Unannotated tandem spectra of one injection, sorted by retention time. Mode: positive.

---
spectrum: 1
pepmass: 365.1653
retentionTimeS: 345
peaks:
  105.0314: 100.0
  106.0415: 63.1
  108.0875: 59.5
  121.1096: 69.0
  128.0674: 70.2
  134.1073: 66.7
  158.2070: 71.5
  245.0896: 59.5
  249.1440: 60.7
  312.9830: 57.2

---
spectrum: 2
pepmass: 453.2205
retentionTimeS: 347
peaks:
  98.9795: 56.8
  105.0699: 55.0
  106.9505: 50.4
  149.1314: 100.0
  181.1089: 52.3
  193.1223: 51.3
  273.2245: 49.5
  276.1346: 52.3
  278.2236: 55.0
  335.2167: 62.3

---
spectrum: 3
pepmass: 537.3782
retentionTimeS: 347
peaks:
  109.0280: 49.6
  158.0768: 49.6
  227.1279: 50.4
  267.1188: 57.5
  293.2115: 62.8
  347.2261: 66.4
  463.7309: 51.3
  534.3836: 100.0
  535.3312: 98.2
  535.3710: 53.1

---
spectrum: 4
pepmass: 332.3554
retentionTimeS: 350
peaks:
  91.0538: 37.9
  105.0668: 8.3
  131.0459: 8.0
  173.1302: 9.5
  176.0837: 8.5
  209.0745: 7.4
  240.2676: 100.0
  241.1084: 7.4
  241.2694: 19.1
  243.1723: 7.8

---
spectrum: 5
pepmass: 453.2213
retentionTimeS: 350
peaks:
  105.0334: 59.4
  119.0871: 100.0
  165.1293: 66.7
  267.8701: 58.3
  273.1127: 57.3
  311.2507: 58.3
  331.1481: 69.8
  331.1892: 78.1
  332.1476: 60.4
  409.1931: 65.6

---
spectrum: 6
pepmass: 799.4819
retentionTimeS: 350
peaks:
  109.1047: 34.8
  111.0453: 22.5
  119.0849: 24.8
  125.0990: 31.1
  171.1005: 23.4
  265.1508: 21.1
  291.1886: 23.1
  539.3920: 100.0
  795.4478: 26.8
  797.4470: 43.6

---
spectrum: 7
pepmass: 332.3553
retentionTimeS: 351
peaks:
  91.0535: 45.5
  95.0816: 13.8
  105.0669: 13.8
  161.0207: 14.6
  197.7706: 11.6
  216.1727: 11.8
  233.1289: 13.2
  240.2674: 100.0
  241.2702: 33.1
  271.1282: 13.8

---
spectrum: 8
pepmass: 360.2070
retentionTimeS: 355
peaks:
  104.9751: 7.9
  105.0330: 100.0
  106.0392: 11.3
  147.9848: 8.7
  160.9911: 26.2
  161.9922: 8.2
  163.0766: 34.3
  164.0787: 8.2
  179.0012: 38.3
  180.0053: 12.3

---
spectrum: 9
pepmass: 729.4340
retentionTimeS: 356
peaks:
  125.0975: 29.8
  267.1252: 25.3
  277.2100: 47.3
  365.1373: 43.1
  385.2277: 24.4
  385.3101: 25.9
  387.2460: 37.6
  469.3498: 100.0
  470.3602: 36.7
  471.3587: 26.5

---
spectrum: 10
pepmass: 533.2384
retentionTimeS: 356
peaks:
  105.0342: 29.9
  163.0762: 34.0
  164.0791: 14.6
  301.1067: 30.6
  362.1273: 100.0
  363.1319: 21.9
  381.1004: 16.0
  503.1387: 63.7
  521.1501: 21.2
  531.3658: 49.9

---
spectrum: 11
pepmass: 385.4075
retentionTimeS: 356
peaks:
  119.0870: 13.6
  131.0845: 8.7
  147.1201: 9.5
  182.8175: 9.3
  183.1376: 10.6
  185.0614: 10.6
  263.1973: 10.8
  311.1382: 11.9
  324.3261: 100.0
  325.3306: 19.7

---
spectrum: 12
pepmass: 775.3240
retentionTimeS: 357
peaks:
  125.0961: 8.1
  243.0966: 12.4
  267.1771: 8.1
  331.2032: 7.3
  365.1342: 100.0
  366.1423: 29.4
  435.2654: 10.0
  437.1862: 8.7
  771.4976: 8.0
  772.4912: 9.6

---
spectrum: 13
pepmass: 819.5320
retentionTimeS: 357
peaks:
  245.1402: 52.5
  365.1390: 100.0
  366.1372: 44.9
  473.2793: 46.4
  475.3017: 62.2
  479.2855: 57.1
  563.2234: 96.9
  659.3540: 64.8
  815.5219: 49.5
  817.4219: 61.7

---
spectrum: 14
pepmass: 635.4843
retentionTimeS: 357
peaks:
  133.1003: 11.2
  184.0745: 8.2
  191.1073: 9.9
  201.1658: 9.4
  243.0990: 7.5
  365.1365: 100.0
  365.1986: 9.3
  366.1379: 39.2
  367.1356: 7.7
  633.4119: 9.3

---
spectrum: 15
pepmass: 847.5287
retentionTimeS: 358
peaks:
  211.0943: 25.7
  347.0916: 57.3
  429.1723: 66.2
  497.3035: 27.0
  591.2216: 100.0
  592.2319: 30.8
  659.3574: 77.3
  660.3648: 30.8
  685.4090: 60.9
  686.4231: 29.6

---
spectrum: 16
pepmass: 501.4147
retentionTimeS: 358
peaks:
  71.9942: 12.6
  125.0964: 19.3
  131.0914: 15.5
  159.1161: 18.4
  171.1020: 25.4
  227.1271: 100.0
  245.1381: 26.1
  313.2713: 56.4
  314.2747: 24.7
  499.3296: 18.2

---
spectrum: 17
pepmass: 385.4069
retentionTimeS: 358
peaks:
  97.0285: 8.5
  110.0991: 8.2
  197.0774: 8.4
  197.1751: 8.5
  271.1685: 11.7
  272.1603: 9.5
  316.1921: 8.8
  324.3257: 100.0
  325.3313: 24.6
  326.3400: 12.3

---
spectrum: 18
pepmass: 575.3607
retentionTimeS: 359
peaks:
  133.1003: 40.9
  165.0890: 26.8
  261.1062: 29.7
  365.1348: 27.5
  366.1440: 50.5
  387.2137: 42.2
  513.3552: 26.8
  573.2315: 27.5
  573.3334: 39.9
  573.4042: 100.0

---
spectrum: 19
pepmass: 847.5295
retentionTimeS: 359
peaks:
  205.1261: 26.6
  347.0932: 48.7
  429.1734: 61.8
  430.1810: 22.5
  497.3060: 60.9
  498.3150: 29.5
  591.2270: 100.0
  592.2269: 48.7
  659.3563: 62.6
  660.3569: 25.8

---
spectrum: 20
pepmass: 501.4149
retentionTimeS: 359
peaks:
  115.9698: 38.9
  117.0688: 47.0
  207.1123: 60.4
  227.1300: 100.0
  228.1307: 54.3
  246.1550: 64.5
  313.2763: 69.8
  314.2855: 51.7
  351.1979: 45.0
  499.2870: 42.3

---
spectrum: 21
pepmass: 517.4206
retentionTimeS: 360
peaks:
  125.0960: 17.6
  171.1007: 30.6
  175.1442: 17.1
  193.0463: 21.4
  227.1247: 49.6
  245.1388: 28.7
  261.1109: 19.2
  311.2508: 22.2
  312.2636: 17.6
  515.3640: 100.0

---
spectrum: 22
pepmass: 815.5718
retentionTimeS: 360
peaks:
  124.0507: 70.8
  271.1591: 88.5
  287.1331: 77.1
  366.1218: 100.0
  375.2082: 81.2
  475.2295: 84.4
  487.2228: 79.2
  557.3948: 79.2
  729.4142: 81.2
  813.5179: 82.3

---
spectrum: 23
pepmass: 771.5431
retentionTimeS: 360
peaks:
  170.0904: 48.4
  193.1246: 52.7
  209.1176: 46.8
  243.1212: 55.4
  287.1495: 58.6
  331.1705: 75.3
  365.1345: 55.4
  385.2065: 44.1
  419.2165: 54.3
  685.3683: 100.0

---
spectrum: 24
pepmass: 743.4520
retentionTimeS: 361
peaks:
  125.0968: 19.0
  171.1024: 19.9
  172.1071: 7.5
  227.1290: 12.9
  239.2400: 8.1
  313.2746: 11.4
  365.1357: 6.6
  403.2792: 19.6
  483.3694: 100.0
  484.3714: 40.6

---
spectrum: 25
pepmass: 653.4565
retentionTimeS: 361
peaks:
  125.0015: 14.6
  133.1015: 13.9
  184.0731: 100.0
  185.0750: 15.7
  259.1450: 13.3
  465.2946: 20.6
  650.4507: 16.0
  651.4087: 50.1
  651.6837: 12.6
  651.9035: 35.2

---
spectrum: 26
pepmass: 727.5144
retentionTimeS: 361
peaks:
  227.1243: 46.6
  243.1145: 37.1
  365.1394: 35.9
  366.1320: 44.2
  383.2019: 61.0
  401.2239: 38.6
  409.2670: 36.7
  641.3471: 100.0
  725.4125: 49.8
  725.4526: 44.6

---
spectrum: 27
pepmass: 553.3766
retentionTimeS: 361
peaks:
  107.0876: 37.7
  133.1014: 29.9
  135.1061: 23.2
  177.1063: 25.3
  188.1609: 36.6
  189.1168: 37.7
  331.1780: 25.0
  409.2298: 22.9
  551.3549: 100.0
  553.3701: 45.4

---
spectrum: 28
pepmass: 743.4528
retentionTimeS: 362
peaks:
  97.1009: 8.7
  125.0959: 20.7
  153.0919: 10.0
  171.1014: 25.1
  227.1278: 12.2
  313.2743: 13.5
  403.2864: 11.0
  483.3671: 100.0
  484.3701: 35.6
  485.3719: 10.2

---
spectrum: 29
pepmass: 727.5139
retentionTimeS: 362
peaks:
  171.0610: 75.8
  184.0737: 66.8
  199.1077: 50.0
  365.1352: 61.8
  383.2027: 62.9
  463.2517: 63.5
  465.2778: 60.1
  641.3481: 70.2
  695.4415: 49.4
  725.4521: 100.0

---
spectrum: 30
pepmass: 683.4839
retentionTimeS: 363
peaks:
  127.0337: 84.8
  171.0661: 78.5
  184.0712: 100.0
  199.0920: 94.9
  331.1659: 57.0
  557.2881: 62.7
  597.3168: 75.3
  637.3495: 74.0
  651.4089: 61.4
  681.4280: 85.4

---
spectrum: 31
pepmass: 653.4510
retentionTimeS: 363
peaks:
  145.1010: 12.7
  184.0723: 39.2
  185.0807: 11.1
  339.1617: 19.0
  378.2327: 11.2
  379.2483: 11.5
  423.2498: 13.7
  650.4424: 18.8
  651.4100: 100.0
  651.9114: 54.1

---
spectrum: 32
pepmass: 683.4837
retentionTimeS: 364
peaks:
  155.0673: 52.8
  184.0746: 100.0
  185.0756: 56.6
  243.1147: 48.9
  597.3160: 59.9
  598.3276: 56.6
  680.4125: 58.8
  680.4631: 65.9
  681.3872: 74.2
  681.4315: 95.1

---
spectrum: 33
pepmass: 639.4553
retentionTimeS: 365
peaks:
  125.0027: 13.2
  163.0847: 12.9
  171.0626: 11.9
  184.0737: 99.2
  199.0956: 16.4
  200.0993: 12.1
  243.1154: 13.3
  267.1706: 13.2
  365.1349: 100.0
  637.3776: 15.6

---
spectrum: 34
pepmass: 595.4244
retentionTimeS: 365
peaks:
  155.0705: 22.7
  171.0619: 35.7
  301.1407: 64.8
  319.2268: 100.0
  331.1777: 29.7
  349.1996: 15.8
  509.2675: 48.4
  510.2734: 22.0
  517.3721: 22.4
  593.3568: 17.2

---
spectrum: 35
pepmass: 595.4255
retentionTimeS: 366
peaks:
  127.0342: 54.2
  155.0680: 43.2
  171.0611: 52.6
  243.1212: 45.3
  353.1948: 46.9
  509.2715: 79.2
  517.3712: 63.6
  563.3639: 71.4
  563.8508: 100.0
  593.3663: 62.0

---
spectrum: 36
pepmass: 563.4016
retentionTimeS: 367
peaks:
  120.0569: 20.2
  149.0950: 19.3
  211.0925: 20.9
  267.1550: 24.1
  287.1622: 21.8
  301.1447: 22.0
  487.2969: 19.5
  525.3214: 25.7
  561.3383: 100.0
  561.3858: 46.9

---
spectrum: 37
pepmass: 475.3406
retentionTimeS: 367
peaks:
  111.0905: 32.7
  155.1006: 37.9
  159.1136: 22.3
  219.1269: 23.1
  228.2360: 22.7
  341.2090: 35.5
  371.1686: 31.5
  390.3758: 25.1
  454.2857: 22.7
  473.3313: 100.0

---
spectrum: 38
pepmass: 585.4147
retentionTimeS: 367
peaks:
  144.0753: 99.4
  184.1294: 37.0
  291.1925: 52.2
  321.1728: 40.8
  365.1372: 59.3
  482.2574: 43.3
  522.2926: 43.9
  543.7177: 39.5
  582.3475: 68.1
  583.3499: 100.0

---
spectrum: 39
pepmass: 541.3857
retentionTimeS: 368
peaks:
  133.0863: 37.1
  177.1095: 31.8
  227.1250: 52.8
  245.1353: 38.0
  261.1086: 36.5
  277.2360: 24.3
  403.2403: 31.2
  475.3155: 25.2
  538.3401: 54.6
  539.3531: 100.0

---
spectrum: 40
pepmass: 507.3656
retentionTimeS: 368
peaks:
  171.0676: 35.5
  259.1172: 57.0
  289.1697: 51.1
  381.1791: 58.1
  421.2205: 47.8
  422.2177: 62.9
  443.3242: 41.4
  475.3160: 81.7
  475.8051: 53.2
  505.3142: 100.0

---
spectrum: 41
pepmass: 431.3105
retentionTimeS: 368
peaks:
  132.0975: 38.0
  159.1186: 36.7
  199.1362: 29.5
  211.1528: 28.3
  293.1217: 27.8
  311.2921: 100.0
  319.2263: 35.4
  413.2558: 26.2
  420.2442: 28.3
  429.3158: 67.1

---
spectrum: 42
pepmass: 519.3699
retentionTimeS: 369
peaks:
  127.0700: 7.7
  171.1042: 11.7
  184.0801: 9.2
  227.1270: 25.0
  245.1373: 11.9
  249.1782: 8.9
  311.2534: 7.6
  516.3719: 16.2
  517.3187: 13.2
  517.3857: 100.0

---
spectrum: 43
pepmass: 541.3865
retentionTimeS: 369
peaks:
  141.0929: 15.2
  227.1228: 14.6
  261.1111: 21.1
  267.1122: 17.8
  277.2176: 23.4
  319.2334: 23.2
  338.2761: 13.5
  351.2446: 13.7
  538.3395: 28.3
  539.3530: 100.0

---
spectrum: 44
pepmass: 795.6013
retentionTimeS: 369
peaks:
  105.0688: 80.2
  184.0750: 80.2
  388.2661: 80.2
  439.6764: 77.9
  541.3784: 80.2
  791.4490: 86.0
  791.5477: 81.4
  793.4644: 79.1
  793.4883: 84.9
  793.5482: 100.0

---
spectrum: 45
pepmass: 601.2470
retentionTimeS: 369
peaks:
  163.0756: 10.7
  233.0782: 100.0
  234.0784: 10.9
  381.0922: 64.3
  382.0991: 26.0
  382.1500: 6.9
  479.1689: 14.7
  480.1684: 9.3
  599.3959: 9.9
  599.4477: 6.2

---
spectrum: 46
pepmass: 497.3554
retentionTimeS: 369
peaks:
  109.1020: 71.4
  125.0939: 71.4
  133.0912: 75.6
  217.1374: 60.5
  227.1276: 58.8
  389.8807: 53.8
  479.3718: 90.7
  495.3016: 72.2
  495.3217: 100.0
  495.3340: 66.4

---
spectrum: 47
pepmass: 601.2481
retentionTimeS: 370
peaks:
  157.0259: 5.5
  163.0744: 8.0
  171.0406: 6.5
  233.0780: 100.0
  234.0811: 15.2
  381.0934: 74.5
  382.0986: 22.1
  479.1661: 52.1
  480.1727: 19.7
  481.1732: 5.5

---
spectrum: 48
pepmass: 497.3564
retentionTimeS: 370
peaks:
  133.0834: 56.9
  135.1223: 63.7
  191.1926: 43.8
  217.1438: 52.1
  261.1124: 50.7
  431.2744: 52.7
  465.2262: 46.6
  494.3199: 45.9
  495.3048: 100.0
  495.3469: 87.0

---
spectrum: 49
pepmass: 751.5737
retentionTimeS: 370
peaks:
  177.1215: 44.3
  213.1744: 41.0
  239.0869: 44.3
  249.1561: 47.0
  265.1042: 40.4
  267.1479: 40.4
  747.4056: 44.8
  747.4929: 51.9
  748.4648: 71.0
  749.4393: 100.0

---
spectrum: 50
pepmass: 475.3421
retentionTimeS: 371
peaks:
  102.0676: 56.4
  177.1100: 40.4
  235.1003: 32.5
  276.1740: 31.9
  367.1498: 30.9
  427.3301: 32.5
  453.7514: 31.4
  472.2916: 31.4
  473.2830: 100.0
  473.3376: 48.4

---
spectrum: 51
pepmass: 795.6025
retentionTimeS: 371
peaks:
  121.1006: 68.0
  184.0731: 80.0
  269.1407: 79.2
  291.2113: 52.8
  457.2570: 55.2
  499.3159: 62.4
  515.3341: 70.4
  792.4622: 54.4
  793.4490: 60.0
  793.4930: 100.0

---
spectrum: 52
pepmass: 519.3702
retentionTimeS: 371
peaks:
  151.1097: 13.0
  227.1361: 12.4
  245.1392: 30.3
  267.1511: 14.1
  329.2600: 12.9
  453.3026: 11.7
  482.3683: 11.5
  516.3694: 18.2
  517.3179: 37.4
  517.3708: 100.0

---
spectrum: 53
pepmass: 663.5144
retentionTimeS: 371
peaks:
  125.0015: 42.7
  154.0830: 19.3
  173.0935: 21.1
  184.0724: 100.0
  193.1292: 18.0
  214.1161: 17.1
  365.1360: 20.0
  661.3661: 26.7
  661.4144: 28.9
  661.4552: 36.9

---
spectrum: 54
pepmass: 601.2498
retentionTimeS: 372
peaks:
  157.0295: 5.5
  231.0627: 7.5
  233.0790: 100.0
  234.0827: 17.9
  381.0934: 71.0
  382.0979: 28.1
  421.1313: 9.2
  479.1652: 42.7
  480.1728: 16.9
  599.3836: 7.8

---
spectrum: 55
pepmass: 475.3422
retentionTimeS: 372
peaks:
  114.1035: 16.4
  133.0843: 28.3
  177.1106: 24.7
  319.2447: 15.5
  333.2065: 23.6
  341.2031: 15.5
  404.2840: 16.4
  473.2592: 20.0
  473.2960: 19.2
  473.3443: 100.0

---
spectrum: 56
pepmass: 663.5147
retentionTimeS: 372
peaks:
  111.0436: 26.9
  154.0874: 46.8
  184.0715: 100.0
  351.2115: 23.1
  365.1317: 62.3
  366.1425: 39.5
  463.2837: 24.7
  505.3130: 24.4
  661.3929: 58.5
  661.4371: 65.8

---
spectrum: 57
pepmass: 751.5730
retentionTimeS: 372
peaks:
  193.1167: 38.8
  249.1404: 30.6
  367.2087: 35.0
  369.1606: 37.4
  517.4091: 31.1
  561.3670: 56.3
  703.4564: 48.1
  747.4465: 38.4
  749.4382: 51.5
  749.4834: 100.0

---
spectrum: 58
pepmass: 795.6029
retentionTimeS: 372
peaks:
  184.0789: 62.0
  227.1346: 60.2
  233.1590: 70.8
  291.1981: 86.7
  393.2016: 61.1
  615.3592: 61.1
  723.4627: 64.6
  791.4582: 77.9
  793.4866: 100.0
  793.5322: 85.0

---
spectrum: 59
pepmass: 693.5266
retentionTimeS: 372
peaks:
  98.9873: 24.2
  157.1031: 36.2
  184.0741: 100.0
  213.1118: 30.0
  275.1968: 24.2
  395.2468: 24.2
  534.3405: 24.6
  689.4282: 21.2
  691.4230: 44.0
  691.4999: 36.9

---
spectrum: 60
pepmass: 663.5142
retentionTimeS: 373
peaks:
  119.0849: 25.0
  184.0736: 100.0
  193.1185: 25.3
  209.1204: 29.1
  335.2341: 24.1
  365.1328: 45.0
  473.3032: 23.8
  479.2704: 22.2
  661.4405: 50.3
  661.5016: 29.7

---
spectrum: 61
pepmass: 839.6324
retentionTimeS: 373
peaks:
  135.0830: 91.9
  167.0899: 74.5
  171.0994: 100.0
  219.1738: 75.5
  227.1235: 79.6
  277.2151: 69.4
  365.2308: 84.7
  485.3145: 73.5
  835.4561: 78.6
  837.5315: 99.0

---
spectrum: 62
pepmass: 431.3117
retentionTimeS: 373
peaks:
  133.0866: 27.4
  159.1160: 27.4
  271.2000: 43.8
  393.3508: 31.5
  401.2032: 30.6
  402.0122: 29.7
  414.2649: 31.5
  425.3728: 29.7
  428.2726: 43.8
  429.3194: 100.0

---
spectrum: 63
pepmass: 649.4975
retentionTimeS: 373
peaks:
  97.0442: 35.6
  117.0753: 39.9
  133.1027: 52.1
  137.0151: 35.6
  319.1765: 37.4
  337.1030: 76.7
  361.2601: 36.8
  477.3134: 71.8
  521.3368: 38.6
  647.4025: 100.0

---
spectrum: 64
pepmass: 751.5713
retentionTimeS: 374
peaks:
  125.1006: 53.7
  159.0207: 44.2
  227.1233: 60.5
  351.2120: 43.5
  425.2239: 57.1
  451.2854: 52.4
  483.2402: 61.9
  515.2842: 46.3
  748.4492: 46.9
  749.4521: 100.0

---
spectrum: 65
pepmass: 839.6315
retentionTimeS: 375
peaks:
  171.1053: 64.4
  382.1839: 56.5
  453.2519: 66.1
  471.2270: 60.0
  479.2307: 73.1
  693.3961: 58.3
  825.1625: 73.9
  835.5453: 66.1
  836.5115: 95.7
  837.5369: 100.0

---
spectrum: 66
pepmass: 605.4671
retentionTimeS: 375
peaks:
  89.9653: 36.1
  122.0303: 39.6
  165.0721: 34.9
  181.0553: 35.5
  285.3367: 34.9
  365.1423: 43.6
  425.3388: 68.6
  602.3989: 35.5
  603.3751: 100.0
  603.4310: 51.8

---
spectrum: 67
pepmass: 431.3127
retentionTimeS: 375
peaks:
  139.1157: 38.1
  145.0962: 57.1
  157.1022: 40.5
  310.2656: 34.5
  327.2614: 35.7
  342.2228: 34.5
  365.1470: 51.8
  393.3624: 63.1
  411.3655: 100.0
  429.3142: 86.9

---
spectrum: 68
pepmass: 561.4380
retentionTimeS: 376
peaks:
  107.0555: 55.9
  177.2071: 57.8
  183.1298: 62.7
  193.1229: 76.5
  261.1058: 84.3
  319.2177: 58.8
  339.1182: 58.8
  461.2641: 63.7
  559.3239: 98.0
  559.3496: 100.0

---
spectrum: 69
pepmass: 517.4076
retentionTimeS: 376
peaks:
  107.0848: 19.5
  121.1008: 19.5
  226.1201: 11.8
  259.0013: 11.4
  283.1612: 16.4
  317.2094: 11.6
  365.4340: 12.0
  402.1922: 12.7
  515.1282: 10.8
  515.3696: 100.0

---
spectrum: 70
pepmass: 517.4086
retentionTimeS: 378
peaks:
  119.0829: 24.2
  121.1042: 23.9
  133.0997: 15.5
  155.1282: 15.5
  157.1035: 16.9
  175.0405: 17.4
  247.1049: 25.0
  249.1315: 17.4
  475.2746: 16.6
  515.3683: 100.0

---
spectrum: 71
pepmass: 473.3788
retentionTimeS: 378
peaks:
  108.0929: 90.1
  201.1254: 95.1
  221.1157: 93.4
  236.1997: 90.1
  256.1992: 88.5
  262.0667: 85.2
  335.1986: 90.1
  387.3138: 98.3
  410.3288: 95.1
  471.2926: 100.0

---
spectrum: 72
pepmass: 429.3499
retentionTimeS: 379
peaks:
  99.0468: 82.4
  107.0452: 73.5
  107.0925: 78.0
  174.1182: 75.0
  213.1777: 100.0
  215.7666: 82.4
  220.7432: 75.0
  229.0541: 97.1
  304.2220: 75.0
  370.3811: 76.5

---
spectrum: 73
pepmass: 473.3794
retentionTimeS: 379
peaks:
  122.0634: 81.5
  139.0878: 81.5
  145.1029: 80.0
  179.0011: 86.2
  213.9769: 92.3
  233.0713: 100.0
  248.1344: 89.3
  366.3317: 84.6
  447.0505: 86.2
  471.2716: 83.1

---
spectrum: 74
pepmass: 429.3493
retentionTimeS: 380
peaks:
  169.1005: 100.0
  171.1449: 67.4
  172.1219: 59.3
  175.7832: 68.6
  179.0277: 63.9
  193.0893: 59.3
  221.2043: 74.4
  235.1494: 70.9
  348.8435: 74.4
  353.7858: 69.7

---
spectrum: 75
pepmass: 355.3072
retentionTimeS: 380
peaks:
  68.9397: 87.9
  116.9184: 100.0
  130.0940: 82.7
  155.1108: 77.6
  165.0860: 96.6
  182.9684: 87.9
  203.1765: 79.3
  276.1975: 79.3
  299.2685: 81.1
  315.9239: 96.6

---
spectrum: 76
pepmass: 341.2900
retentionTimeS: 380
peaks:
  105.0336: 100.0
  106.0517: 40.9
  186.0639: 50.5
  207.7627: 60.2
  211.0807: 39.8
  261.1756: 49.4
  269.1803: 41.9
  298.1172: 50.5
  301.1394: 46.2
  320.8136: 47.3

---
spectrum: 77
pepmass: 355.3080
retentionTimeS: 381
peaks:
  50.9505: 49.5
  95.0835: 55.4
  109.1062: 100.0
  123.0099: 43.7
  160.9677: 59.3
  168.9717: 44.7
  185.0318: 46.6
  198.0923: 35.0
  312.1918: 39.8
  353.2323: 42.7

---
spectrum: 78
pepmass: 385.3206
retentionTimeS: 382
peaks:
  127.1149: 100.0
  182.0603: 90.0
  199.0338: 78.3
  229.0720: 86.6
  233.0833: 83.3
  259.0555: 91.6
  269.1606: 78.3
  316.7443: 88.3
  346.2483: 83.3
  362.2438: 100.0

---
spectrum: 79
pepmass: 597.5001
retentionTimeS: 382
peaks:
  147.1154: 20.9
  163.1084: 21.4
  227.1271: 21.4
  297.2401: 19.5
  311.2550: 17.9
  325.1965: 100.0
  326.2026: 19.5
  531.3787: 18.6
  595.3624: 19.5
  595.4223: 15.5

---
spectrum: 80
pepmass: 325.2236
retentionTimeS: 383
peaks:
  53.9560: 46.0
  103.0546: 57.0
  118.9331: 48.0
  123.0099: 44.0
  141.9541: 43.0
  142.0631: 54.0
  186.2239: 49.0
  202.1912: 51.0
  269.1352: 100.0
  270.1337: 51.0

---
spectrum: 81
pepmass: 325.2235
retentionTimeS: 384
peaks:
  109.1021: 40.0
  119.0785: 35.4
  133.0615: 39.2
  199.1629: 41.5
  213.1631: 34.6
  246.0930: 32.3
  251.0969: 38.4
  269.1308: 100.0
  270.1338: 29.2
  323.2147: 45.4

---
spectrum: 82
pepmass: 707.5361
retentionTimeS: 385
peaks:
  149.1277: 57.8
  184.0758: 57.8
  209.0730: 54.6
  325.2033: 54.6
  355.2817: 100.0
  365.1315: 52.0
  365.2354: 56.5
  407.3034: 72.1
  704.3919: 52.0
  705.4396: 83.8

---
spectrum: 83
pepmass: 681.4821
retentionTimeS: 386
peaks:
  184.0745: 28.8
  337.1070: 19.9
  351.2480: 100.0
  352.2588: 39.2
  493.3274: 21.1
  663.4236: 17.9
  677.4672: 35.5
  678.4132: 21.3
  678.4669: 23.9
  679.4634: 57.2

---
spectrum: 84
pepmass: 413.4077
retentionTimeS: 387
peaks:
  117.0692: 21.8
  119.0851: 29.9
  145.1018: 37.4
  147.1154: 26.2
  157.1026: 45.0
  159.1144: 100.0
  173.1325: 40.8
  213.1586: 22.4
  255.2099: 25.7
  395.3644: 40.8

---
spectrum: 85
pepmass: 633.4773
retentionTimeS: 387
peaks:
  107.0869: 55.9
  317.1769: 37.1
  333.1625: 37.6
  339.2559: 32.3
  355.2760: 33.5
  414.4355: 28.6
  547.3457: 29.0
  630.4298: 33.1
  631.2448: 32.3
  631.4062: 100.0

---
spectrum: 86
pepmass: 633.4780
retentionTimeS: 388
peaks:
  133.1051: 33.3
  187.1124: 48.1
  204.2464: 33.3
  261.0998: 38.8
  317.1710: 46.4
  321.1939: 37.7
  355.2732: 45.9
  356.2831: 31.2
  630.2689: 42.1
  631.4147: 100.0

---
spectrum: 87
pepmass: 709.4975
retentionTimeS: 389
peaks:
  153.0865: 4.8
  212.1191: 3.4
  255.2243: 4.6
  493.3189: 5.4
  521.3340: 5.5
  522.3586: 3.3
  706.4457: 4.6
  707.4881: 100.0
  707.7087: 3.7
  709.4951: 23.3

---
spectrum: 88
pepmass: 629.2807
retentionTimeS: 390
peaks:
  105.0317: 88.9
  119.0850: 68.7
  171.1179: 64.2
  203.0515: 52.2
  261.1121: 97.8
  317.1704: 51.5
  409.1224: 100.0
  507.2030: 89.6
  508.2075: 48.5
  627.3816: 77.6

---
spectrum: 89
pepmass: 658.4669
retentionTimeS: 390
peaks:
  127.1081: 63.8
  167.1065: 100.0
  171.0981: 60.5
  345.2347: 67.1
  365.1322: 67.1
  367.2529: 63.8
  435.3152: 61.2
  473.3616: 94.7
  655.4358: 78.9
  656.4143: 96.7

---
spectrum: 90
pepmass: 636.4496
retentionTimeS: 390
peaks:
  318.1772: 22.6
  319.1952: 14.8
  357.2875: 14.3
  633.3300: 28.7
  633.3699: 41.6
  633.4282: 84.4
  633.4347: 100.0
  633.5103: 17.9
  634.3361: 43.2
  634.4409: 59.3

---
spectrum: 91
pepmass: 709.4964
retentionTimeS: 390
peaks:
  155.1106: 7.2
  229.1457: 5.4
  249.1374: 6.8
  299.1512: 5.1
  365.1369: 8.0
  521.3506: 5.2
  528.4203: 11.1
  529.4198: 6.2
  705.4825: 5.9
  707.4899: 100.0

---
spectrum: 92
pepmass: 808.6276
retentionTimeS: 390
peaks:
  97.1343: 6.6
  124.9979: 7.6
  184.0728: 100.0
  227.1275: 6.9
  367.2186: 6.7
  505.2372: 7.2
  509.3219: 9.1
  690.4678: 9.7
  790.5617: 7.6
  806.5444: 6.7

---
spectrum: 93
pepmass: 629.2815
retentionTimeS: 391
peaks:
  155.1032: 24.4
  189.0143: 22.7
  189.1263: 23.9
  261.1083: 100.0
  317.1711: 48.6
  409.1251: 88.7
  410.1378: 29.5
  449.1665: 23.4
  507.1993: 29.0
  513.3689: 29.7

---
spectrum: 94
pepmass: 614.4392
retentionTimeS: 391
peaks:
  163.1117: 91.8
  167.1028: 61.8
  177.1103: 77.3
  425.3088: 73.6
  485.3016: 90.9
  531.3906: 100.0
  539.4647: 60.9
  555.3622: 72.7
  611.3832: 60.9
  612.4100: 80.0

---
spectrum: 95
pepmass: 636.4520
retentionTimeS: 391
peaks:
  291.1929: 15.9
  317.1669: 56.8
  319.1849: 17.9
  321.2429: 27.0
  339.2455: 17.2
  617.4275: 19.9
  633.3229: 100.0
  633.4271: 76.5
  634.3303: 46.8
  634.4361: 46.3

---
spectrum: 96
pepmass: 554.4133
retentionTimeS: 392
peaks:
  271.1346: 15.5
  274.2245: 15.7
  299.2713: 23.7
  367.1882: 17.0
  371.2324: 16.2
  451.3067: 15.5
  535.3538: 28.1
  551.3359: 100.0
  551.4180: 17.8
  552.3374: 95.1

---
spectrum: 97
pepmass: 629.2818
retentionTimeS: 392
peaks:
  105.0337: 17.2
  163.0733: 12.4
  189.0178: 9.7
  261.1097: 100.0
  317.1720: 26.7
  409.1242: 58.2
  410.1291: 11.8
  507.1969: 20.7
  508.2153: 15.1
  592.3784: 15.4

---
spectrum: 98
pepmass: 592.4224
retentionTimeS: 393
peaks:
  551.3337: 100.0
  552.3403: 57.8
  553.3434: 29.6
  589.3882: 51.8
  589.4331: 40.2
  589.4937: 16.9
  590.3305: 21.7
  590.3868: 24.6
  590.4075: 30.4
  590.4214: 26.7

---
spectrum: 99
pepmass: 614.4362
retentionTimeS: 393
peaks:
  125.0962: 38.3
  163.1066: 41.8
  245.1889: 38.8
  325.1969: 60.2
  333.2041: 41.8
  337.2382: 37.3
  355.2787: 51.7
  388.2334: 50.7
  611.3852: 100.0
  611.4326: 36.3

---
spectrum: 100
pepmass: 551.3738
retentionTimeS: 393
peaks:
  213.1252: 28.1
  215.1259: 29.6
  241.1454: 28.1
  323.1894: 27.1
  349.1961: 48.3
  363.2056: 34.5
  491.2950: 28.1
  548.3616: 36.5
  549.3192: 55.2
  549.3688: 100.0

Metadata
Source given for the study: LapTop
Mass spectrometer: maXis
Study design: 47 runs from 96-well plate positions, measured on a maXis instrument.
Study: LapTop v2
Repository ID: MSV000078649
